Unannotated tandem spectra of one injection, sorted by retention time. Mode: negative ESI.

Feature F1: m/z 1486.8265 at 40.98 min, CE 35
1443.9561 100
1258.7957 36
1442.8927 27

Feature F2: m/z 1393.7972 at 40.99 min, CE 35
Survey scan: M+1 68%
1204.5974 100
1376.1377 55
853.9973 42
1364.4790 19
1194.8193 18
1307.5940 13
1351.8127 9

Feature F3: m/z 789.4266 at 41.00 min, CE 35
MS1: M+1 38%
772.4985 100
773.4658 47
644.5049 15
627.4756 8
547.4224 7
645.4807 6
755.5065 6
661.5104 5
628.4996 5
748.4487 4
774.5444 4
643.5852 4
754.5185 3
626.4650 3

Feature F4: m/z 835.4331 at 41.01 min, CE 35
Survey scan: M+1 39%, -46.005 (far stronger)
817.4603 100
800.2617 25
755.5358 15
771.4976 10
816.7107 10
720.7444 8
511.3153 8
737.6483 8
705.4794 8
661.5997 7
396.4454 7
805.6612 7
818.6696 6
813.2358 6

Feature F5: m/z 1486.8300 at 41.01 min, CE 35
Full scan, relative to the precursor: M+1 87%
1340.7886 100
925.7014 97
1276.5670 93
580.5077 92
1096.6122 56
1468.9447 55
1468.2422 52
1443.2587 41

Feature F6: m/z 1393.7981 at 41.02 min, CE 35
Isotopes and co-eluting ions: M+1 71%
1297.6733 100
1204.7042 64
1354.1240 38
714.3842 36

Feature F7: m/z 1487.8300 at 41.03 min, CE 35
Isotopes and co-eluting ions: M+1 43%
1443.7773 100
1341.7871 84
1455.1941 66
1466.5045 21
1407.6780 14
789.5457 10
1468.1674 6
1438.3783 5

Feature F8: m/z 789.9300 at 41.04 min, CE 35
771.5040 100
772.4645 39
643.4610 20
626.4121 11
546.4471 9
436.4153 6
660.4083 5
644.4531 5
754.4536 5
582.3361 4
624.3970 4
747.5090 4
627.4370 3
753.5696 3

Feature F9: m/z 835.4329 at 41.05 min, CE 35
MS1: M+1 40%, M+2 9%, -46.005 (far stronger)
818.5255 100
817.2807 66
795.9423 28
756.6487 17
826.7023 14
579.5594 12
745.2842 12
755.3575 12
801.3536 10
397.3258 7
396.4471 7
694.0310 6
778.3735 6
661.4305 6

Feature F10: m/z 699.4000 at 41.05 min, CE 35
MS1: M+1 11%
680.4052 100
341.2359 34
681.4750 32
342.2201 28
340.2692 25
488.3866 20
487.3956 14
470.3488 9
567.3454 6
356.2805 5
354.3398 5
489.4252 5
486.4255 5
355.2678 4

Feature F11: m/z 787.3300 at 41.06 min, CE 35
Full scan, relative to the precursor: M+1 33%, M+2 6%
658.4128 100
769.3810 57
292.1948 21
743.6021 16
657.8102 12
380.1469 11
242.9767 5
543.3079 5
491.4825 4
640.4436 4
596.6204 3
752.1132 3
768.3089 3
535.4998 3

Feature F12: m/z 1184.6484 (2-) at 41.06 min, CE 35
630.3492 100
1020.5206 89
1168.5464 81
1166.5031 48
745.2005 39
892.4205 35
1167.5029 34
1141.3108 30
1027.2380 19
483.4590 18
439.4033 18
1092.6711 17
894.1793 16
693.3423 16

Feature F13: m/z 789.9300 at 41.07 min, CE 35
771.4825 100
772.4595 41
643.4235 21
626.4634 11
546.4738 10
660.5046 7
436.3236 6
754.4684 5
582.3907 5
747.5287 5
753.5269 4
644.5534 4
624.3922 3
773.6202 3

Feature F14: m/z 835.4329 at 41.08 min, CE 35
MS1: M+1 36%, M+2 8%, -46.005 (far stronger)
818.5048 100
817.4203 46
756.5154 18
800.1867 15
579.4874 15
801.5057 12
826.5974 12
493.3400 12
796.5403 11
536.4388 11
396.2914 9
773.8019 9
707.3766 9
673.4636 8

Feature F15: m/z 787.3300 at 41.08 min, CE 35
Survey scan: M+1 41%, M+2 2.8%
658.4247 100
769.5483 33
292.0632 13
743.3304 9
768.5822 9
380.0673 3
639.7259 3
248.0466 3
725.5859 2

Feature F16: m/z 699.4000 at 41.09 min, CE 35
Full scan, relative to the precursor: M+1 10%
681.4464 100
680.4712 85
341.2220 45
342.2066 44
340.3269 32
488.4268 28
487.5388 18
489.3922 16
470.4228 9
343.3044 8
355.3409 8
471.3539 7
567.3550 7
356.2738 7

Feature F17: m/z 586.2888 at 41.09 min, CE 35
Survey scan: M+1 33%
261.1464 100
567.4130 96
568.3627 39
372.3289 13
340.2469 12
323.2318 8
549.3803 7
550.5042 7
275.1083 7
209.1458 7
359.2817 6
214.1421 4
354.1964 4
454.2903 4

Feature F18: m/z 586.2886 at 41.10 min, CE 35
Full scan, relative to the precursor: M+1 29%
261.1472 100
567.3591 95
568.3668 40
372.2915 13
340.2294 9
275.2164 7
359.2684 7
549.3425 6
209.1454 6
214.1272 5
354.3201 5
323.2305 5
454.3528 4
427.3848 4

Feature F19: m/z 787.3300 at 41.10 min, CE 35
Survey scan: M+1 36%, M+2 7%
658.4509 100
769.4412 50
292.1536 20
743.5271 11
543.3517 6
380.2156 5
768.3652 4
243.1493 3
655.5764 3
725.3824 2
681.5316 2
406.2480 2
248.2828 2

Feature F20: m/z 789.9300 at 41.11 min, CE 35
771.5196 100
772.5206 37
643.4618 18
626.4473 11
546.4671 10
660.4499 6
436.3190 5
754.4731 5
644.3931 5
582.4767 5
624.4931 4
747.5499 4
753.4547 3
564.4723 3

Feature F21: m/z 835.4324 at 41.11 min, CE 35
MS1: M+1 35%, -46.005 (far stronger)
818.4836 100
817.5770 43
756.6068 28
787.1434 27
673.4344 24
579.5290 21
674.6313 16
801.5595 15
800.5392 13
607.4352 12
808.2802 9
795.4836 9
791.1964 8
514.9536 8

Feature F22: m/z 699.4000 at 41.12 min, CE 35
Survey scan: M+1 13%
681.4742 100
680.4854 77
341.2305 48
342.2630 37
340.2367 27
488.3757 20
487.5394 19
343.2730 15
489.3945 15
356.3101 10
567.2087 9
486.2888 8
669.3819 8
355.2714 8

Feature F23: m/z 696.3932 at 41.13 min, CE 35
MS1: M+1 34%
678.4797 100
340.2518 81
486.4298 32
354.3150 15
468.3456 9
565.3978 8
469.3941 5
521.4462 5
227.1124 5
337.2838 4
355.3922 4
209.1947 4
358.3510 4
583.4661 3

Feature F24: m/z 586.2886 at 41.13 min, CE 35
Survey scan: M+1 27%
261.2520 100
567.3865 84
568.3568 35
372.2285 10
340.2691 9
549.3434 7
545.3735 6
275.1686 6
358.2180 5
323.2408 5
214.1196 5
359.1990 5
550.4617 4
209.1840 4

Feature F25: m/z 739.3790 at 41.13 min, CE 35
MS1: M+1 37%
624.4072 100
721.4545 23
606.5546 16
438.3107 6
510.3524 5
323.3499 5
317.2519 4
243.1537 3
300.1618 3
695.3236 2
397.2247 2
380.2401 2

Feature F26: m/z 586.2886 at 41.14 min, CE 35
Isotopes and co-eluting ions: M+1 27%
261.1561 100
568.3345 27
262.2229 15
372.2176 11
275.1543 6
569.4345 6
209.1028 6
471.3456 4
214.1586 3
225.1577 3
427.3456 3
342.2995 3
341.3392 3
524.4293 2

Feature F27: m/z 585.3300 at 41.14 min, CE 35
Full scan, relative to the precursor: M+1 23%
567.4073 100
358.1782 49
544.5853 37
575.4340 16
376.3376 12
340.2294 11
549.3914 9
359.2991 8
545.4732 7
323.2566 6
261.2820 5
566.3024 5
568.4199 4
244.2137 3

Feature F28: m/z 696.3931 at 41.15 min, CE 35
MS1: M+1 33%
678.4445 100
340.3227 67
486.3720 33
354.2694 12
565.3669 9
468.3138 8
469.3406 4
358.3445 4
337.2798 3
209.1535 3
634.5717 2
583.5689 2
227.0593 2
521.4588 2

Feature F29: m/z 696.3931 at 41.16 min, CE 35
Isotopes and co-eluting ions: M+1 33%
678.4520 100
340.2554 75
486.3057 41
679.4523 30
354.2540 14
341.3591 10
468.3170 10
565.2916 9
469.3572 8
487.3223 7
227.1400 4
358.1362 4
337.3099 4
209.1542 4

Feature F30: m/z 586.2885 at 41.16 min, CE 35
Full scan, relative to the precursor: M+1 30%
261.1679 100
568.4067 23
262.2565 13
372.3039 12
569.3460 6
275.2239 6
324.2806 4
209.1764 4
214.1504 4
360.2682 2
427.4210 2
225.2406 2
373.3477 2
471.2233 2

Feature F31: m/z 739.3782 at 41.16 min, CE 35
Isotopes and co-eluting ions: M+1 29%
624.3978 100
721.4413 23
606.4924 12
510.2836 8
438.4391 6
323.2843 4
317.2508 3
243.1248 3

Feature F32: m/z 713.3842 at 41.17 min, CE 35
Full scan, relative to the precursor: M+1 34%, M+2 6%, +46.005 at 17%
468.3089 100
696.3973 23
695.4172 18
340.2552 9
323.1671 9
486.3498 8
372.2411 4
582.3583 3
337.1996 3
678.4081 3
226.1319 3
566.4124 2
354.3021 2

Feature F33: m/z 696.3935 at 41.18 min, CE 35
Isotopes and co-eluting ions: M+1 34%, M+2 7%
678.4721 100
340.2574 75
486.3910 33
354.2592 15
565.3041 6
468.3535 6
469.3057 5
358.2934 5
337.2638 5
583.4468 4
209.1070 4
521.3649 3
355.2890 2
227.2275 2

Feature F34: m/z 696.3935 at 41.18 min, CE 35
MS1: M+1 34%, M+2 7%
678.4432 100
340.2783 84
486.3545 41
679.4526 31
354.2932 12
341.2578 11
565.3453 10
468.3997 9
469.3352 8
487.4163 8
355.3726 5
358.2606 5
337.2532 4
209.1520 3

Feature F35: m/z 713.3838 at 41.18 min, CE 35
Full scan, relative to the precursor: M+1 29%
468.2947 100
696.4854 19
695.3658 17
340.2856 9
486.3294 8
323.2092 7
372.2788 7
582.3812 4
678.5004 3
583.3951 2
451.2971 2
355.2840 2
354.1815 2

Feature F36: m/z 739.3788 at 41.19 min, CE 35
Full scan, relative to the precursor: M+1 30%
624.4014 100
721.3696 18
606.4256 12
438.3741 7
510.3550 6
323.2300 4
243.2041 3
317.2181 2
380.3228 2

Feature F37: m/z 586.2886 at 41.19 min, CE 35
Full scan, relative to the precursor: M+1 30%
261.1249 100
568.3549 27
262.1989 14
372.2554 10
275.2565 8
209.1161 7
569.4120 5
214.1625 5
427.2424 3
542.5262 3
360.3450 3
373.1995 2
324.3085 2
342.3981 2

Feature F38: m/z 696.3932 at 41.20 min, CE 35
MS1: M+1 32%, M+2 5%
678.4520 100
340.2764 87
486.3279 42
679.4496 38
354.2828 15
341.2321 14
487.4598 10
565.3089 9
468.3294 9
469.3004 6
337.3538 5
358.2607 5
355.3470 5
227.2104 4

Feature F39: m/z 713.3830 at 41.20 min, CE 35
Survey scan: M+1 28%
468.2823 100
696.3800 22
695.3751 15
486.4066 8
340.3771 8
323.2472 7
372.2095 6
582.4192 4
337.1865 3
566.3115 3
678.3940 2

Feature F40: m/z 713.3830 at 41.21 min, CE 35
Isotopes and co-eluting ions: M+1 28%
468.3039 100
696.3549 26
469.2722 24
695.4157 17
323.2451 8
486.3228 8
340.2607 8
697.3797 6
372.3074 5
582.2855 3
337.2779 3
583.2980 3
566.4020 3
678.3633 2

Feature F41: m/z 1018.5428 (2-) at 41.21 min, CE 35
722.4386 100
1296.5999 67
996.4980 63
1297.6613 37
899.5978 24
723.4587 22
997.5277 20
607.4062 19
1278.6201 18
704.4690 17
1000.7505 13
900.6451 8
510.4633 6
705.4692 6

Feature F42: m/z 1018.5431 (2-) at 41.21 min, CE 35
722.4386 100
1296.5656 75
996.5146 65
899.5610 25
1278.6870 24
704.4348 16
607.4370 15
1000.5994 9
920.4734 8
625.5221 6
510.3262 5
1040.6085 5
997.5394 5
1119.4590 4

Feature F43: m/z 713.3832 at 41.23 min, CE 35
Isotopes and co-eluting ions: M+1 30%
468.2956 100
696.3878 25
469.3054 24
695.3895 15
340.2108 9
486.3346 7
323.3760 7
697.4498 7
372.3370 5
678.3704 3
582.3891 3
487.4265 3
337.2460 2
583.4094 2

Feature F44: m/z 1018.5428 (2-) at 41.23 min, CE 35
722.4273 100
1296.6018 58
996.5176 52
1297.6483 25
899.5536 24
997.6812 21
723.4623 18
607.3888 18
704.4384 17
1278.6328 17
1000.4956 10
1279.7690 7
1001.2061 6
900.6500 6

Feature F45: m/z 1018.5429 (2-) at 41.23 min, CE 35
722.4087 100
1296.6105 85
996.4983 66
899.6217 28
607.4546 20
704.3532 19
1278.5891 19
1000.6450 12
1119.5865 8
625.4589 6
510.4959 6
997.4946 5
1393.6566 5
920.5079 5

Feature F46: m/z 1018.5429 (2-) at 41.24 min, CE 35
722.4390 100
996.5129 58
1296.6068 56
1297.6494 42
723.4522 34
997.5656 28
899.6329 24
704.4459 17
607.4059 17
1001.1719 17
1278.7183 16
1279.6892 12
900.5763 10
1298.7521 9

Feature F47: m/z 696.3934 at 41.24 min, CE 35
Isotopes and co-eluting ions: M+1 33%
679.4500 100
680.4697 68
341.2684 48
340.2971 42
487.3413 31
488.4493 17
486.3466 15
342.3512 15
354.2658 12
470.3618 11
469.3654 10
566.3380 9
355.3308 9
668.4523 5

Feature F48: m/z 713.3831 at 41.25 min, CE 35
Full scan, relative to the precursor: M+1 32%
468.3496 100
696.3733 27
469.3475 24
695.3769 18
486.3614 9
340.3226 9
697.4857 8
323.2112 7
372.3605 6
678.4993 4
582.3697 3
337.0900 3
566.2954 2
451.2187 2

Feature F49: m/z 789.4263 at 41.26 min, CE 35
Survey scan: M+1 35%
771.4731 100
643.5444 19
626.4506 11
546.4200 8
772.4238 7
436.3422 5
660.4565 5
747.5867 5
754.4326 4
582.4183 4
624.3587 3
753.4344 3
564.4318 2

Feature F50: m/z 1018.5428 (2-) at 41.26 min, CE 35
722.4189 100
1296.6223 64
996.5474 61
1297.7772 27
997.6523 23
899.5787 22
723.5205 19
607.4385 18
704.3873 18
1278.6547 17
1000.8087 15
900.6929 8
1040.5061 7
1279.7153 7

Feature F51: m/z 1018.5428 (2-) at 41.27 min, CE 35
722.3970 100
1296.5599 78
996.5182 64
899.5948 33
1278.7177 20
704.5204 18
607.4385 16
1000.5925 16
974.5370 14
920.4893 7
625.3501 6
997.6223 6
1119.5173 5
510.3729 5

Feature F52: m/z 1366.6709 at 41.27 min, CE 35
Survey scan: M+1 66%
1106.5134 100
1349.5583 38
978.4923 30
1348.5587 26
881.5850 25
998.5459 20
1062.5765 13
1109.5713 8
1235.5156 8
867.4592 7
1089.6221 5
962.5634 5
996.5709 4
1331.5940 3

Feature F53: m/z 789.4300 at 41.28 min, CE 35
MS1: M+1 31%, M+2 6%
771.4679 100
643.4422 21
626.4203 11
546.4941 10
772.4156 8
660.5027 6
747.4937 5
436.4614 4
582.4986 4
754.5381 4
753.4818 3
624.4090 3
564.3937 3

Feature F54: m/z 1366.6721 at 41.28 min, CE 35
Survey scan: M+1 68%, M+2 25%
1106.5548 100
1349.5991 36
978.5442 28
1348.6262 25
881.5464 20
998.5242 17
1062.5807 14
1109.5283 9
867.4423 8
1089.5193 6
1235.5933 6
996.4843 5
624.4114 5
738.3524 5

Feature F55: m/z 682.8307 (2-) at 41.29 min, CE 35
1106.4988 100
1107.6234 43
554.5615 34
674.2059 29
497.8095 19
978.5521 17
241.0887 16
562.0665 14
881.5220 12
1219.5774 10
998.5406 9
1062.5828 8
652.1746 7
882.6201 7

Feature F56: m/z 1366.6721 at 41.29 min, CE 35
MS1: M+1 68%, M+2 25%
1106.5103 100
1349.6012 41
1348.7329 36
1107.5692 35
978.5026 31
1350.6527 21
881.5237 21
998.5845 17
1062.4939 14
867.5170 9
979.5037 9
1109.5159 7
882.6401 7
996.5419 6

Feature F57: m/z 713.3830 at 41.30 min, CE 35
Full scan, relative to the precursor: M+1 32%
469.3113 100
468.3417 48
697.3858 33
696.3541 27
470.3716 17
698.4133 8
487.4427 8
340.2455 7
341.3124 6
373.3329 6
324.2719 5
679.4512 5
323.2772 5
583.3676 5

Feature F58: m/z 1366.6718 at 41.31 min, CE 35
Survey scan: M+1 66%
1106.4873 100
1349.5798 33
1348.6022 27
978.4943 27
881.4884 18
998.4667 17
1062.5928 12
867.5217 7
1109.4325 6
1089.5872 5
624.4474 5
513.4192 5
962.5557 4
996.6287 4

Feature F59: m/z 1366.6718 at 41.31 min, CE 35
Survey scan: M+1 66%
1106.5125 100
1107.5492 55
1349.5946 52
1350.6195 28
978.4891 26
1348.5378 25
881.5031 21
979.4897 16
998.6429 14
1062.5706 11
882.5939 10
999.6466 10
1109.5110 9
867.4712 8

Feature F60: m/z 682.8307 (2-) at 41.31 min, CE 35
1106.5140 100
1107.6003 41
554.3708 31
674.2925 26
978.5025 21
497.7714 20
241.1908 17
881.5110 14
554.9928 12
638.3825 9
561.8276 8
998.5942 8
979.5096 8
562.4432 8

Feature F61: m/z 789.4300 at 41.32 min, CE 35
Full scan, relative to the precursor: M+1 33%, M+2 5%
771.4623 100
643.4423 18
626.3740 11
546.4783 9
772.4395 9
660.4731 6
754.4708 4
436.4102 4
747.5366 4
582.4339 3
753.5847 3
624.3998 2
564.4273 2

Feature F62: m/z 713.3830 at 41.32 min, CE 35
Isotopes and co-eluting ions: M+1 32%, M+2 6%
469.3156 100
468.3232 56
697.3743 37
696.3835 25
470.3962 18
487.4421 9
698.4870 7
323.1833 6
341.2159 5
340.2423 5
583.4124 5
324.2439 4
486.3049 4
679.3852 4

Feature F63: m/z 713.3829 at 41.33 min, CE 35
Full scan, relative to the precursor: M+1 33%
469.3105 100
468.3405 49
697.4445 34
696.3782 25
470.3038 17
487.3510 9
340.1658 8
341.2836 6
698.4844 6
583.4116 4
324.2285 4
323.2618 4
486.4219 4
372.2550 4

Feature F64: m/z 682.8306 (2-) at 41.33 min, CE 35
1106.5049 100
1107.6321 40
554.5113 39
674.2409 30
978.5013 18
497.7996 15
241.1130 14
881.5059 13
638.4445 13
648.3430 13
561.7702 13
1219.4459 10
979.5952 8
652.2130 7

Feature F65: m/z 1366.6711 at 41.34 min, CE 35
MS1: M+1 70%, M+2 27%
1106.5165 100
1349.5515 50
1107.5620 37
978.4945 29
881.5325 24
1348.5848 24
1350.6389 21
998.5470 16
1062.5835 14
979.5465 12
867.4412 9
1109.5073 8
882.5437 8
996.5057 7

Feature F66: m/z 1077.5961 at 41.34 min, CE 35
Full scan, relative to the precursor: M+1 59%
1033.5574 100
989.6039 16

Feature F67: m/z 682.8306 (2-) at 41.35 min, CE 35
1106.5442 100
1107.5544 53
674.1502 43
554.3182 29
497.9827 24
978.4356 20
241.1386 19
674.8748 19
555.0582 17
638.3727 13
881.5925 13
648.3992 11
562.0571 11
1108.6096 11

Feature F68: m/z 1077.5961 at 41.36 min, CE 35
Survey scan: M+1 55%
1033.5371 100
989.6436 16

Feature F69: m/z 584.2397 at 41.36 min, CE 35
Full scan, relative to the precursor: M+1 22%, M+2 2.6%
358.1623 100
376.2944 22
435.2292 3
314.3699 3
503.3242 3
566.2334 3
209.0674 3
227.0606 2

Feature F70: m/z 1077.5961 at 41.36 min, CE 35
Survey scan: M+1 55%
1033.6149 100
1034.5795 48
989.6405 13
990.6440 8

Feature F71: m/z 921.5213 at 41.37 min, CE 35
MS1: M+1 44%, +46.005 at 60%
879.5666 100
904.5564 84
903.6276 53
488.4020 52
711.4644 28
822.3847 18
823.4179 16
694.4495 11
902.7100 8
470.3134 8
861.5539 7
886.4856 7
548.4423 5
364.3023 5

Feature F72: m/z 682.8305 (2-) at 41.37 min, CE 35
1106.5393 100
1107.5520 51
674.2204 46
554.5702 38
638.2866 29
498.0500 22
648.3970 21
241.1596 20
1108.6725 19
978.4880 16
562.0389 16
881.4637 15
674.9357 13
1219.5680 13

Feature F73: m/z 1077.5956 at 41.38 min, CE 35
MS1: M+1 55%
1033.5247 100
989.5876 16

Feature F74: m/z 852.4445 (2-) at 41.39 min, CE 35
795.3763 100
843.6828 50
514.4053 28
1217.6555 24
694.1862 20
1218.5601 18
515.0938 16
354.2669 14
834.7945 13
685.2601 8
505.5155 7
681.6503 7
1029.5234 7
1011.5532 6

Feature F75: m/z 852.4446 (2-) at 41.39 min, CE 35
795.1754 100
514.3920 36
1217.5605 31
843.6815 29
354.2582 20
1218.6506 18
694.0224 14
684.9191 12
505.2972 11
469.4031 8
515.0325 8
835.0661 8
1011.5630 8
451.2496 7

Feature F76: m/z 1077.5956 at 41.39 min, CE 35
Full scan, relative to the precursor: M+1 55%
1033.5801 100
1034.5603 91
990.5942 16
989.6138 14

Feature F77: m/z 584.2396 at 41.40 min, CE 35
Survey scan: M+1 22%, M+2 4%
358.2546 100
376.2302 24
503.3759 4
435.2393 3
209.0155 2
566.4105 2
314.2085 2

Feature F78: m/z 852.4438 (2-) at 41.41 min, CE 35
795.2556 100
843.6649 60
514.5515 35
1217.5942 24
694.1275 19
1218.6306 18
796.0865 15
354.3063 14
685.3537 13
835.2912 12
834.4182 9
1011.4901 8
914.6741 7
451.3724 6

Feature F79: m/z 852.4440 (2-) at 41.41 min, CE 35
795.1828 100
514.4904 40
1217.6317 31
843.6965 31
354.2811 18
834.7495 16
1218.6102 15
694.0129 12
685.1536 12
505.5043 9
469.2912 8
1029.5994 7
1011.3284 6
681.5803 6

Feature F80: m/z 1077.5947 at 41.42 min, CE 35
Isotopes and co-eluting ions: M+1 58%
1033.5752 100
1034.5458 62
989.6787 15
990.6212 9

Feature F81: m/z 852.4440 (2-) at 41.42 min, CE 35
795.2783 100
843.5076 77
514.5860 48
844.1723 44
1217.6211 28
694.1685 25
685.1633 20
834.8182 19
354.3297 19
796.0518 19
1218.6418 18
1219.5618 12
505.5588 10
469.2945 10

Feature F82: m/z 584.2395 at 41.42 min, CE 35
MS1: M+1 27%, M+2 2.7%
358.2029 100
376.2259 23
435.2986 4
209.0633 3
566.1655 3
314.3013 2
227.1046 2

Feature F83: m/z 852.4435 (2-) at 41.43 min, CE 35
795.2264 100
514.4567 45
1217.6438 33
843.4953 22
1218.6416 14
354.2661 14
694.0991 13
685.1263 11
834.8161 11
505.5607 10
914.5178 9
456.8369 8
1029.5417 6
469.4240 5

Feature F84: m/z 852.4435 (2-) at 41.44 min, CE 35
843.6462 100
795.6210 95
514.5701 69
795.0178 65
1217.6146 48
1218.6895 37
354.2834 24
685.1498 23
834.8392 21
694.3311 20
505.3519 15
681.6705 12
914.6758 11
1011.5755 11

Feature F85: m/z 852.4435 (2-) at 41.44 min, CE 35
843.7238 100
795.2902 91
514.5565 33
796.1479 26
1217.5634 22
1218.6755 16
694.2617 16
354.2909 14
834.7388 10
505.6064 10
835.6057 9
844.6784 9
685.1893 8
451.2265 6

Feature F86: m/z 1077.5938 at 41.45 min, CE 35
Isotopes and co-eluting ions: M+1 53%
1034.5356 100
1035.5863 67
990.5415 15
991.6943 12

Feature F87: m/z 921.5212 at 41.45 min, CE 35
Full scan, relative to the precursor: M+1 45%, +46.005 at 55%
879.5374 100
904.5679 88
488.4370 54
823.3954 48
903.5778 48
711.5475 31
822.4275 24
902.5987 9
470.4620 8
694.5090 8
548.4603 8
886.6315 7
805.3511 6
779.4013 6

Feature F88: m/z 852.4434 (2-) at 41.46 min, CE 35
843.4772 100
795.7664 83
795.0303 79
514.5676 76
844.2627 56
1217.6680 37
1218.6427 35
694.1916 31
354.3577 23
834.8011 19
685.1177 17
636.5852 16
505.5287 14
1219.5958 13

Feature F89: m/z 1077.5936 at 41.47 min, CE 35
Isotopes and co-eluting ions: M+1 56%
1034.6007 100
1035.5745 37
990.6370 15
1033.8918 10
991.6172 5

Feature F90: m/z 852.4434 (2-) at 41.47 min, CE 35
844.1272 100
795.4885 60
796.2547 33
514.6958 24
1218.6191 22
835.2234 12
685.5495 11
1219.6332 10
694.2773 10
354.3573 9
515.4750 9
1217.5682 8
694.9632 7
457.2019 6

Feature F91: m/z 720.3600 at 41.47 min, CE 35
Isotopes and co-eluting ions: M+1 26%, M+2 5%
710.5798 100
369.2762 99
702.5693 98
704.5811 79
654.8545 75
695.5757 75
701.8193 71
589.3174 68
646.1057 38
688.5755 34
655.6364 30
238.1225 27
612.4438 21
687.0898 19

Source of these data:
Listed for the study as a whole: food metagenome, blank sample
Mass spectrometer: LTQ-FT (Thermo Fisher Scientific)
Run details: organism: food metagenome; food: Cheeses (processed)
Project: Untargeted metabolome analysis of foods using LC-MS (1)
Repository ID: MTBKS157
